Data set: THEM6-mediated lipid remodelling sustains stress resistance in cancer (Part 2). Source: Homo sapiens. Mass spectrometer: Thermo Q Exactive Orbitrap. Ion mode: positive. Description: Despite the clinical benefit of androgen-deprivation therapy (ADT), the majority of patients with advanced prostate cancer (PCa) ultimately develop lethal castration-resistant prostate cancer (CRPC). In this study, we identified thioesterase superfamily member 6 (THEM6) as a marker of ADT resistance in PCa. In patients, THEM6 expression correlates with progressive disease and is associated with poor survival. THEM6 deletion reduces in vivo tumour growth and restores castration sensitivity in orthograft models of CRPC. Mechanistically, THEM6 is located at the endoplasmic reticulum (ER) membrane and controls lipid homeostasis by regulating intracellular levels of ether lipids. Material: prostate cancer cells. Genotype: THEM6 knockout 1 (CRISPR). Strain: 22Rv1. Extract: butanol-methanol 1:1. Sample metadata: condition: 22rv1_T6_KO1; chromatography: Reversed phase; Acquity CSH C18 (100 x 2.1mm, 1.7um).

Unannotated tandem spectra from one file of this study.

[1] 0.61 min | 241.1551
(52.014,1%)  (58.065,1%)
(60.890,1%)  (79.058,1%)
(112.896,2%)  (114.893,2%)
(165.179,1%)  (180.904,8%)
(182.902,1%)  (241.155,100%)

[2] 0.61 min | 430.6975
(90.977,33%)  (158.964,61%)
(226.952,100%)

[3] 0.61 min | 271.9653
(135.003,14%)  (135.977,100%)
(136.006,16%)  (160.035,6%)
(214.006,58%)  (271.965,12%)

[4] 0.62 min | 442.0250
(374.037,100%)

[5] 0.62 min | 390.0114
(104.107,2%)  (105.110,2%)
(185.960,6%)  (206.055,10%)
(207.059,6%)  (228.037,2%)
(238.122,1%)  (244.310,1%)
(254.900,9%)  (264.081,9%)
(285.271,1%)  (304.836,2%)
(390.011,100%)

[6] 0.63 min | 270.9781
(135.003,100%)  (186.912,5%)
(202.886,53%)  (220.897,14%)

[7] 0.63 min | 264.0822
(112.896,8%)  (134.019,26%)
(146.982,8%)  (164.930,3%)
(168.964,12%)  (196.878,3%)
(206.055,42%)  (216.061,7%)
(228.037,17%)  (246.071,22%)
(264.082,100%)

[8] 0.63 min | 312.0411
(164.930,9%)  (168.964,16%)
(176.009,19%)  (176.029,9%)
(176.041,13%)  (176.066,71%)
(184.938,83%)  (228.037,28%)
(244.011,100%)

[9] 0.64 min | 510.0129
(374.037,100%)  (390.010,15%)
(396.020,10%)

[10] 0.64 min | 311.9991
(164.930,4%)  (168.964,15%)
(176.008,12%)  (176.043,5%)
(176.066,33%)  (184.938,78%)
(228.037,28%)  (244.011,100%)
(252.925,4%)  (312.000,4%)

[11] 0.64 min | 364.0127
(104.107,19%)  (168.964,33%)
(180.904,9%)  (184.938,7%)
(221.019,7%)  (228.037,100%)
(236.951,19%)  (236.992,8%)
(244.011,6%)  (280.056,10%)
(280.092,15%)  (286.885,10%)
(296.026,80%)  (296.065,26%)

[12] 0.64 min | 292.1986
(118.086,100%)  (175.119,62%)
(180.904,4%)

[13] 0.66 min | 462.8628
(104.107,11%)  (122.925,100%)
(174.939,23%)  (206.056,13%)
(222.028,19%)  (242.925,61%)
(244.011,44%)  (258.898,59%)
(280.093,96%)  (296.341,12%)
(335.888,12%)

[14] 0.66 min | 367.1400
(104.107,59%)  (184.073,100%)
(367.138,10%)

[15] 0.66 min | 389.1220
(86.096,5%)  (104.107,47%)
(146.982,11%)  (206.055,100%)
(389.122,8%)

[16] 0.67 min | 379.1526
(70.015,18%)  (72.980,21%)
(103.139,21%)  (103.855,19%)
(106.951,27%)  (174.936,25%)
(242.857,22%)  (244.012,37%)
(302.132,26%)  (347.017,22%)
(379.150,100%)

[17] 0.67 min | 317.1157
(168.964,37%)  (180.904,95%)
(196.878,100%)  (202.887,10%)
(228.038,42%)  (270.874,19%)

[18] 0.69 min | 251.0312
(59.049,3%)  (98.984,6%)
(114.894,2%)  (118.941,2%)
(128.926,1%)  (190.999,3%)
(209.008,13%)  (228.157,2%)
(251.031,100%)

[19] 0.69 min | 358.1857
(175.119,8%)  (184.073,100%)

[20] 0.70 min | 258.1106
(104.107,100%)  (184.073,4%)
(258.110,41%)

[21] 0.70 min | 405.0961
(104.107,38%)  (162.956,9%)
(222.029,100%)

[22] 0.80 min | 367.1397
(104.107,51%)  (184.073,100%)
(367.139,8%)

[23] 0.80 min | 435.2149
(87.917,5%)  (101.973,4%)
(334.843,5%)  (405.201,5%)
(435.215,100%)

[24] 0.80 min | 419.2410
(66.093,1%)  (197.799,1%)
(227.064,1%)  (244.992,1%)
(334.827,1%)  (419.240,100%)

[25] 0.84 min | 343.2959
(240.232,100%)

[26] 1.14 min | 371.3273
(268.263,100%)

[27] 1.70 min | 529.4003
(184.073,100%)

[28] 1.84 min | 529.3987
(104.107,42%)  (184.073,100%)
(511.390,7%)  (529.400,24%)

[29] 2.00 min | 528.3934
(86.097,5%)  (90.115,4%)
(104.107,100%)  (184.073,98%)
(225.005,4%)  (275.873,5%)
(348.810,5%)  (391.162,5%)
(430.785,5%)  (510.382,8%)
(528.394,37%)

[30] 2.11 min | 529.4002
(104.107,96%)  (114.897,6%)
(119.983,6%)  (184.073,100%)
(204.981,7%)  (474.376,8%)
(529.397,44%)
